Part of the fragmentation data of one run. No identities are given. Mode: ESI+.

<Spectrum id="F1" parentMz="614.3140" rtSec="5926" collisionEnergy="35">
<mzs>220.9506 265.1815 288.8992 290.9333 309.1729 389.4335 415.3662 421.4390 425.2051 432.4756 483.2605 497.2800 509.3187 553.3544 555.6370 564.6818 567.6060 569.4859 570.4899 595.5634 596.6780 597.3436</mzs>
<intensities>85 66 81 55 64 80 121 57 114 56 106 52 52 106 53 52 159 109 59 435 565 999</intensities>
</Spectrum>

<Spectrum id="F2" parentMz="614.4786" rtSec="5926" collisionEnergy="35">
<mzs>230.8391 233.0315 288.9385 315.0775 349.2597 387.3118 415.3195 509.8057 515.5583 521.2423 540.4954 547.3403 550.5936 553.3502 555.4658 567.4129 568.5210 578.5458 582.5913 595.4448 596.5569 597.4399</mzs>
<intensities>61 67 47 41 44 36 93 83 45 75 43 38 38 62 55 113 83 46 78 212 381 999</intensities>
</Spectrum>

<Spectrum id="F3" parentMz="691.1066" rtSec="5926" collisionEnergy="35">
<mzs>439.4604 491.5562 501.3499 532.3444 541.2986 565.5193 584.4618 593.5505 600.8441 603.8099 616.5967 629.1242 630.3829 631.7812 633.6168 645.7901 647.5660 659.7723 660.4421 663.7220 672.4227 673.6479</mzs>
<intensities>163 189 185 159 115 171 146 194 129 221 104 144 402 321 157 181 110 206 132 120 593 999</intensities>
</Spectrum>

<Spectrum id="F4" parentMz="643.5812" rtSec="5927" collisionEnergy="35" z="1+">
<mzs>271.0343 292.1354 295.2438 383.4548 391.3372 410.0635 449.2228 457.5565 475.4250 523.3891 541.0275 543.4097 544.6703 555.4496 581.8508 583.4877 597.0563 598.0925 607.5538 624.7897 625.5551 626.5236</mzs>
<intensities>48 41 40 76 63 47 41 42 49 41 48 48 47 46 40 61 294 48 59 195 999 148</intensities>
</Spectrum>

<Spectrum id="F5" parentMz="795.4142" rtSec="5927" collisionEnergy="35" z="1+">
<mzs>246.9523 385.3724 467.5264 485.4086 543.4574 553.3517 566.2915 606.9721 611.5396 646.8754 647.5318 665.1393 718.5074 719.5932 720.7934 722.6003 735.1105 748.6362 751.5659 767.6020 776.6310 777.6220</mzs>
<intensities>54 68 101 79 166 60 116 63 55 223 999 644 132 479 93 55 74 54 78 72 313 624</intensities>
</Spectrum>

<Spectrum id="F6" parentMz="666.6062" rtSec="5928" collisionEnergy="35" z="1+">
<mzs>451.1149 476.4977 477.4466 480.4969 492.7374 495.8284 504.5629 536.3948 539.2530 553.2955 554.7272 564.5170 578.8494 590.6924 592.3416 594.5108 606.4202 609.2466 635.1129 647.8347 648.6815 650.2305</mzs>
<intensities>229 142 128 131 126 320 114 450 112 108 268 124 148 169 203 111 227 157 186 462 999 200</intensities>
</Spectrum>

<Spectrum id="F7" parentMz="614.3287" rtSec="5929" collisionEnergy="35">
<mzs>231.0055 233.1531 288.8505 310.2564 315.1983 353.1397 415.2270 419.4308 433.3472 463.3141 483.3505 553.4773 554.4843 564.3441 565.5144 567.5464 568.4805 569.2073 583.4285 595.4090 596.4909 597.3825</mzs>
<intensities>66 93 58 56 114 68 156 55 86 71 65 84 66 130 65 220 88 70 108 340 448 999</intensities>
</Spectrum>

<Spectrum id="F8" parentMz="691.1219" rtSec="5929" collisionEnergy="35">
<mzs>374.1974 541.3600 577.7324 600.2177 602.9476 603.7127 607.4926 610.2736 616.4345 628.6293 630.0921 630.7276 631.5403 632.6697 633.5023 644.7225 645.7352 647.9946 659.0923 659.8551 672.5259 673.5080</mzs>
<intensities>123 134 117 146 186 216 138 156 171 167 165 337 173 143 220 119 167 196 207 215 891 999</intensities>
</Spectrum>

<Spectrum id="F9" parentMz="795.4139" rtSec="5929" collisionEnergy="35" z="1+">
<mzs>484.9839 517.3265 543.4916 561.4138 565.6949 566.4716 571.1384 607.6518 613.7307 615.7036 629.4857 646.4313 647.5202 664.5726 665.4886 719.0573 719.6573 731.6393 750.6033 759.6469 776.7723 777.6221</mzs>
<intensities>87 100 88 124 52 114 51 59 51 58 111 128 999 90 455 196 380 55 60 50 322 312</intensities>
</Spectrum>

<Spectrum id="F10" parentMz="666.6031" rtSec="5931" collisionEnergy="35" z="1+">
<mzs>324.9682 384.7185 394.3704 405.4856 446.7740 467.5641 475.7108 486.9220 493.5361 528.7748 534.3804 535.5768 536.4380 551.9202 568.2836 576.5770 606.7100 608.6643 630.2324 648.4987 649.5392 650.8625</mzs>
<intensities>55 54 59 57 60 99 55 54 54 69 106 100 160 55 73 53 182 60 95 999 198 65</intensities>
</Spectrum>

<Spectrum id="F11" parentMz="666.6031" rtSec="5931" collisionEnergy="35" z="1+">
<mzs>296.2014 311.2256 373.3488 413.1486 461.2527 473.3063 495.3978 521.4478 533.4525 535.3493 537.6054 583.4949 599.5353 607.4454 609.5695 617.7119 621.5600 623.5513 631.5333 635.5099 649.4476 650.1250</mzs>
<intensities>68 59 51 53 63 54 124 61 92 70 56 65 56 89 56 120 103 118 225 74 999 63</intensities>
</Spectrum>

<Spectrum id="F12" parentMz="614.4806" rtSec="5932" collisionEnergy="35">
<mzs>230.9644 288.9657 315.0070 407.0984 415.3215 427.3931 428.0334 440.9316 443.5055 546.4217 553.6273 555.5649 565.5373 567.3912 568.4122 577.8247 579.2704 581.4766 583.5475 595.5949 596.6099 597.3688</mzs>
<intensities>71 51 58 48 177 48 46 41 43 50 57 86 55 66 82 42 86 74 61 273 429 999</intensities>
</Spectrum>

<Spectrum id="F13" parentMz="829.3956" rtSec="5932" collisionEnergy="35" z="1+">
<mzs>271.1704 309.3362 401.4269 422.2681 513.5099 602.5801 661.7335 679.3653 697.3729 741.2878 742.0842 744.6852 753.8203 768.4576 771.7326 783.8179 784.8255 785.6824 793.6198 810.6039 811.6850 826.3373</mzs>
<intensities>999 53 41 42 69 64 39 74 723 80 45 48 47 41 59 43 53 58 59 301 228 39</intensities>
</Spectrum>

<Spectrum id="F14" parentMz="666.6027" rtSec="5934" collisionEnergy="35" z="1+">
<mzs>213.9245 305.7491 322.8719 339.2265 392.3862 405.7296 422.1123 452.2748 462.4122 490.5969 504.4777 522.8945 536.5278 562.4233 567.0049 602.8411 607.4644 608.5056 617.6730 620.4991 648.4774 649.5605</mzs>
<intensities>75 92 67 81 86 126 113 88 93 63 78 96 266 74 81 79 72 65 65 105 999 218</intensities>
</Spectrum>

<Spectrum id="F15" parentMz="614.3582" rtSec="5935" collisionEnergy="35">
<mzs>220.9960 307.1697 309.2107 348.9786 375.1525 415.1924 439.3106 483.3472 509.5130 532.7272 533.4323 550.4802 553.4229 567.8935 568.6144 569.4648 577.4404 578.8953 583.6223 595.4840 596.7147 597.3920</mzs>
<intensities>75 70 89 61 69 171 54 71 75 53 66 99 91 102 61 124 76 165 101 401 486 999</intensities>
</Spectrum>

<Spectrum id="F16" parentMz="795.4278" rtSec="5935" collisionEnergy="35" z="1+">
<mzs>417.3879 517.5616 543.5048 566.5114 606.7905 621.5284 623.6034 629.6132 633.3240 646.7904 647.4985 664.2767 665.2900 719.4152 720.3895 721.6296 748.6011 751.7185 759.5065 762.8836 776.7018 777.6154</mzs>
<intensities>148 99 165 226 82 92 87 192 127 478 999 108 877 737 110 97 85 144 146 83 360 595</intensities>
</Spectrum>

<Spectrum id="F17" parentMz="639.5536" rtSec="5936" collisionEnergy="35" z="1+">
<mzs>369.3502 371.3214 387.3111 388.7860 389.4183 391.3071 406.8420 411.5065 451.1514 547.5677 557.2413 563.5992 575.4713 578.6191 581.4661 593.6874 603.1944 607.5182 611.7399 620.6844 621.5467 622.3627</mzs>
<intensities>110 222 113 131 735 63 525 90 97 64 64 91 64 73 176 64 112 77 192 471 999 102</intensities>
</Spectrum>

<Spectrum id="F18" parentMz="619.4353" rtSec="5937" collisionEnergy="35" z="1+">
<mzs>271.2810 331.2850 389.4421 423.4766 427.3384 447.4354 448.4344 449.3923 485.2775 505.4858 543.6973 545.5742 559.5728 561.6733 562.6819 569.4608 573.3246 575.4280 583.6072 587.4498 600.7244 601.5736</mzs>
<intensities>119 97 256 98 161 391 157 103 120 761 201 117 217 291 127 110 110 160 209 139 708 999</intensities>
</Spectrum>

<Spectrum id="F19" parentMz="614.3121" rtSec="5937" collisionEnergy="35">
<mzs>230.8834 311.2101 399.4111 415.2729 483.3145 499.4401 500.5560 509.4787 511.4212 513.5981 525.3409 529.3717 549.5600 553.3837 567.6558 568.7674 577.6372 579.4189 583.4399 595.4539 596.7143 597.4982</mzs>
<intensities>87 73 57 230 63 59 63 62 75 54 67 88 60 185 232 99 60 79 167 544 553 999</intensities>
</Spectrum>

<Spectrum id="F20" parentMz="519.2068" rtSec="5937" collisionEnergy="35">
<mzs>271.1661 387.2703 393.2582 403.1818 415.4664 431.1114 445.4434 455.3206 459.4266 461.5661 469.2604 472.3264 473.0775 473.7102 475.6959 483.5336 487.0488 487.7951 491.5289 493.7907 500.3322 501.4625</mzs>
<intensities>139 74 81 114 99 128 99 63 285 152 88 64 75 116 64 70 229 102 66 70 251 999</intensities>
</Spectrum>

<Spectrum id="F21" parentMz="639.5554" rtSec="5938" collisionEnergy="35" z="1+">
<mzs>249.2895 369.3549 371.3881 387.3993 389.3416 406.2368 407.0597 429.4620 521.3594 537.4019 553.4715 562.8796 565.4051 578.6365 579.6017 581.5683 589.5588 603.4420 606.8331 611.7423 620.7224 621.5815</mzs>
<intensities>62 111 201 75 634 101 476 71 63 64 61 65 81 61 79 244 66 111 79 145 367 999</intensities>
</Spectrum>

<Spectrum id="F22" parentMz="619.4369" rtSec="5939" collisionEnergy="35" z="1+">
<mzs>331.3423 389.3463 429.4045 443.5247 447.4313 485.6643 505.4634 506.5842 521.5545 531.5747 543.5577 557.3838 559.6019 560.8019 561.6042 572.6263 573.5833 575.6021 583.4783 587.4562 600.5702 601.5051</mzs>
<intensities>156 167 109 107 368 125 496 110 113 129 217 175 238 107 149 105 97 119 107 182 529 999</intensities>
</Spectrum>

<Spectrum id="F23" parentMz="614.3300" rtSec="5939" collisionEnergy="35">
<mzs>221.1366 288.9765 349.1368 365.3574 415.3428 495.2834 497.4051 521.6981 532.1646 540.4866 553.3006 554.4135 555.5377 567.6824 569.5414 578.5090 581.4510 582.8106 583.5681 595.3710 596.5412 597.3448</mzs>
<intensities>61 113 93 61 84 67 66 62 79 76 64 62 96 175 120 66 73 72 103 485 553 999</intensities>
</Spectrum>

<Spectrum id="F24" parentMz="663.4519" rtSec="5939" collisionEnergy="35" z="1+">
<mzs>371.4206 417.3838 435.5058 449.4056 463.8212 493.4937 495.3381 544.7962 548.0436 549.2097 551.4376 575.5618 589.5001 599.5160 601.6313 602.7979 603.9231 604.9775 607.3431 617.5322 644.7349 645.6614</mzs>
<intensities>66 81 53 66 49 50 81 49 53 117 698 108 150 89 113 141 76 57 999 135 219 453</intensities>
</Spectrum>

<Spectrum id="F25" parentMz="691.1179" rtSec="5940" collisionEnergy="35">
<mzs>391.4450 531.8055 548.7016 568.1869 569.2719 575.8965 602.0504 603.6551 615.5280 629.6566 630.5651 631.3409 632.7817 641.7033 654.6660 658.4417 659.4905 660.4815 662.5914 663.4971 672.6349 673.6300</mzs>
<intensities>106 116 152 103 170 119 133 129 95 107 144 269 144 102 99 113 313 283 95 182 999 626</intensities>
</Spectrum>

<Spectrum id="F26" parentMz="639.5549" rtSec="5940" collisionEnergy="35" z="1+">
<mzs>369.1984 370.7043 387.1135 389.3314 406.4785 407.0865 411.4274 412.3761 457.3446 509.5712 541.3751 563.2265 579.4694 581.6435 589.5851 593.4016 595.5408 603.1363 607.4669 611.6109 620.4897 621.4927</mzs>
<intensities>93 53 138 748 76 253 47 48 59 50 48 89 92 202 57 88 66 126 94 196 273 999</intensities>
</Spectrum>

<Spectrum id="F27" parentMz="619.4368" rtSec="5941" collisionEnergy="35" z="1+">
<mzs>331.3047 345.2736 385.2924 389.3307 427.3505 429.3812 447.4373 485.5542 489.4136 505.4985 506.4995 517.4882 555.6011 559.5715 561.7351 573.4905 575.3464 577.7885 583.7111 587.4406 600.5448 601.5092</mzs>
<intensities>210 86 127 478 172 138 400 119 86 318 114 107 131 139 208 147 168 85 117 118 353 999</intensities>
</Spectrum>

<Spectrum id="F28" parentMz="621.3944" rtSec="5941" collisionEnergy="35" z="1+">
<mzs>277.1057 295.2726 309.2718 363.3334 375.2992 393.1918 411.4114 426.3104 429.3492 463.3044 479.4850 505.3160 533.1852 559.3732 561.2935 562.5301 575.5339 576.4126 584.3882 589.4092 602.5049 603.4450</mzs>
<intensities>90 120 105 98 114 94 999 88 103 87 95 92 153 119 149 127 115 103 90 185 265 881</intensities>
</Spectrum>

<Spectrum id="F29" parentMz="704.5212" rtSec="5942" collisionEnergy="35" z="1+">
<mzs>505.5388 519.4526 545.9891 573.6743 588.3595 589.6013 601.4216 603.5464 620.7117 640.7441 643.7281 644.6670 645.8690 646.5981 647.5828 657.9142 659.6371 660.5402 672.5438 685.6673 686.5542 687.6085</mzs>
<intensities>87 85 174 80 82 139 125 107 81 108 117 132 244 90 116 86 175 108 85 522 999 195</intensities>
</Spectrum>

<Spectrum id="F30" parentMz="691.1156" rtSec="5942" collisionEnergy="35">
<mzs>433.3633 465.5305 477.2961 485.6563 507.5023 532.2492 569.3282 604.6975 629.5743 630.5723 631.6598 632.8843 633.5850 644.5286 645.6527 654.6177 658.9227 659.7481 660.6374 663.4388 672.4462 673.5868</mzs>
<intensities>230 260 271 296 202 308 231 177 735 343 539 253 437 197 281 185 340 240 504 311 904 999</intensities>
</Spectrum>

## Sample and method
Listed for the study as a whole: Petroselinum crispum, blank sample
Acquired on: LTQ-FT (Thermo Fisher Scientific)
Sample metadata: treatment: cultivation shelf grown, 15N labeled; tissue: root; cultivar: Paramount
Data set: LC-MS analysis of parsley
Repository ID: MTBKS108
